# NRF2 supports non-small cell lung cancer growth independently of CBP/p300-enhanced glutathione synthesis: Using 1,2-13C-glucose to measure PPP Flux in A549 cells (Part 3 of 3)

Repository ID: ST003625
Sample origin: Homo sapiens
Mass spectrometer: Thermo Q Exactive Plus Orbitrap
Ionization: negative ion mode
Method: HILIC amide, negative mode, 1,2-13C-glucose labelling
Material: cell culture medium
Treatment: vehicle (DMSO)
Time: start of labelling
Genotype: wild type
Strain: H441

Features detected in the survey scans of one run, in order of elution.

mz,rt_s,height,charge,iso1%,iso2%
130.991,87,9.6e5,-,-,-
123.055,87,3.1e5,-,-,-
122.974,87,5.9e4,-,-,-
200.998,87,7.4e4,-,-,-
170.002,87,6.6e4,-,-,-
61.032,87,6.0e4,-,-,-
127.000,88,8.5e5,-,-,-
249.099,88,5.2e5,-,-,-
208.072,88,8.1e4,-,-,-
128.034,88,8.0e4,-,-,-
130.094,88,6.5e4,-,-,-
326.187,88,6.7e4,-,-,-
165.018,88,9.4e5,-,-,-
100.003,88,2.0e5,-,-,-
150.988,88,3.1e5,-,-,-
140.985,88,3.1e5,-,-,-
61.019,88,1.4e5,-,-,-
206.972,88,1.3e5,-,-,-
262.989,88,7.7e4,-,-,-
394.844,88,6.7e4,-,-,-
151.987,88,6.0e4,-,-,-
230.052,88,5.8e4,-,-,-
155.070,89,3.0e5,1,14,-
128.003,89,6.5e4,-,-,-
157.970,89,6.0e4,-,-,-
215.004,89,1.4e5,-,-,-
137.985,89,7.6e4,-,-,-
99.044,89,6.5e4,-,-,-
204.975,89,2.9e5,-,-,-
60.019,89,2.3e5,-,-,-
125.899,89,6.6e4,-,-,-
129.975,89,6.1e4,-,-,-
130.991,90,8.9e5,-,-,-
229.020,90,5.8e5,-,-,-
349.251,90,5.1e5,1,26,-
169.876,90,2.2e5,-,-,-
187.046,90,9.8e4,-,-,-
379.252,90,8.1e4,-,-,-
95.980,90,7.8e4,-,-,-
281.983,90,7.0e4,-,-,-
170.995,90,1.9e5,-,-,-
309.972,90,8.0e4,-,-,-
169.998,90,2.8e5,-,-,-
127.039,90,8.7e4,-,-,-
305.023,90,7.3e4,-,-,-
180.839,90,6.7e4,-,-,-
282.252,90,6.3e4,-,-,-
231.994,90,2.0e5,-,-,-
295.085,90,6.9e4,-,-,-
312.172,90,6.5e4,-,-,-
113.059,91,7.6e4,-,-,-
249.009,91,6.5e4,-,-,-
228.204,91,6.1e4,-,-,-
274.979,91,5.8e4,-,-,-
130.991,92,8.8e5,-,-,-
155.873,92,5.8e4,-,-,-
253.074,92,9.4e4,-,-,-
248.994,92,1.5e5,-,-,-
111.080,92,1.2e5,-,-,-
192.883,92,1.2e5,-,-,-
228.160,93,1.6e5,-,-,-
82.028,93,1.5e5,-,-,-
249.002,93,9.6e4,-,-,-
137.023,93,7.7e4,-,-,-
301.051,93,6.0e4,-,-,-
248.846,93,5.0e5,-,-,-
286.912,93,1.4e5,-,-,-
61.971,93,1.3e5,-,-,-
144.110,93,5.7e4,-,-,-
112.984,94,5.3e5,-,-,-
305.010,94,6.8e4,-,-,-
348.042,94,9.9e4,-,-,-
120.015,94,8.1e4,-,-,-
130.991,95,8.4e5,-,-,-
125.899,95,7.6e4,-,-,-
122.024,95,6.2e4,-,-,-
249.100,95,5.0e5,-,-,-
235.953,95,7.9e5,-,-,-
209.045,95,2.3e5,1,18,-
268.094,95,7.1e4,-,-,-
147.023,95,5.7e4,-,-,-
130.991,96,9.4e5,-,-,-
157.050,96,1.2e5,-,-,-
325.311,96,7.7e4,-,-,-
126.904,97,1.8e5,-,-,-
110.023,97,7.3e4,-,-,-
60.031,97,1.3e5,-,-,-
169.876,97,2.0e5,-,-,-
148.969,97,1.2e5,-,-,-
562.874,97,7.6e4,-,-,-
113.023,97,5.9e4,-,-,-
119.016,98,9.7e5,-,-,-
604.851,98,6.4e4,-,-,-
89.014,98,2.3e5,-,-,-
143.020,98,7.9e4,-,-,-
90.045,98,6.5e4,-,-,-
125.060,98,6.1e4,-,-,-
92.024,98,9.3e4,-,-,-
146.971,98,6.0e4,-,-,-
136.025,99,5.7e4,-,-,-
172.021,99,3.0e5,-,-,-
60.001,99,1.4e5,-,-,-
87.007,99,1.4e5,-,-,-
131.070,99,1.0e5,-,-,-
137.009,99,7.7e4,-,-,-
248.846,99,5.0e5,-,-,-
125.042,99,1.3e5,-,-,-
248.998,99,1.1e5,-,-,-
60.014,99,8.6e4,-,-,-
282.252,99,5.8e4,-,-,-
283.227,99,5.7e4,-,-,-
174.995,100,3.6e5,-,-,-
168.998,100,2.6e5,-,-,-
214.144,100,1.6e5,-,-,-
241.108,100,1.0e5,-,-,-
165.018,100,9.2e5,-,-,-
62.243,100,2.9e5,-,-,-
203.026,100,2.8e5,-,-,-
89.014,100,2.8e5,-,-,-
146.907,100,1.5e5,-,-,-
169.873,100,6.2e4,-,-,-
302.055,100,1.1e5,-,-,-
263.984,100,8.3e4,-,-,-
281.983,100,6.6e4,-,-,-
297.957,100,6.1e4,-,-,-
280.163,100,5.7e4,-,-,-
92.022,100,8.5e4,-,-,-
228.053,100,7.9e4,-,-,-
305.010,100,5.7e4,-,-,-
249.102,101,4.6e5,-,-,-
147.962,101,8.4e4,-,-,-
186.006,101,6.4e4,-,-,-
169.876,101,1.8e5,-,-,-
95.980,101,9.6e4,-,-,-
247.080,101,6.7e4,-,-,-
184.084,101,1.2e5,-,-,-
158.005,101,1.2e5,-,-,-
327.086,101,8.9e4,-,-,-
141.055,101,6.2e4,-,-,-
249.097,102,3.6e5,-,-,-
248.008,102,9.3e4,-,-,-
130.991,102,1.0e6,-,-,-
101.023,102,6.6e5,1,6,-
279.160,102,2.1e5,-,-,-
220.060,102,2.0e5,-,-,-
128.034,102,8.6e4,-,-,-
117.048,102,5.7e4,-,-,-
278.000,102,1.7e5,-,-,-
147.976,102,1.0e5,-,-,-
248.850,102,2.1e5,-,-,-
130.010,102,6.8e4,-,-,-
124.990,103,1.4e5,-,-,-
220.995,103,6.2e4,-,-,-
89.020,104,1.2e5,-,-,-
179.957,104,7.2e4,-,-,-
156.088,104,6.3e4,-,-,-
91.029,104,5.8e5,1,8,-
130.991,105,1.0e6,-,-,-
82.040,105,1.1e5,-,-,-
90.026,105,9.9e4,-,-,-
222.058,105,7.1e4,-,-,-
248.846,105,5.2e5,-,-,-
392.846,105,1.6e5,-,-,-
248.944,105,7.8e4,-,-,-
96.975,105,6.9e4,-,-,-
331.033,105,5.7e4,-,-,-
118.055,105,1.1e5,-,-,-
125.899,105,5.8e4,-,-,-
390.847,105,1.4e5,-,-,-
200.022,105,5.7e4,-,-,-
137.071,105,5.7e4,-,-,-
383.881,106,4.4e5,-,-,-
169.876,106,2.1e5,-,-,-
213.982,106,1.8e5,-,-,-
116.971,106,9.9e4,-,-,-
225.007,106,5.8e4,-,-,-
235.072,106,6.1e4,-,-,-
295.264,106,6.0e4,-,-,-
130.991,107,9.9e5,-,-,-
115.002,107,2.3e5,-,-,-
169.876,107,2.0e5,-,-,-
248.952,107,1.7e5,-,-,-
262.091,107,1.5e5,-,-,-
248.940,107,7.2e4,-,-,-
249.101,107,5.0e5,-,-,-
61.019,107,1.7e5,-,-,-
129.975,107,5.8e4,-,-,-
249.002,107,9.3e4,-,-,-
248.948,108,1.1e5,-,-,-
256.960,108,8.5e4,-,-,-
295.085,108,6.7e4,-,-,-
125.899,108,5.7e4,-,-,-
140.985,108,3.5e5,-,-,-
92.024,108,8.6e4,-,-,-
95.980,108,6.9e4,-,-,-
136.025,109,5.7e4,-,-,-
238.134,109,4.1e5,-,-,-
249.013,109,7.8e4,-,-,-
248.931,109,6.7e4,-,-,-
211.097,109,9.3e4,-,-,-
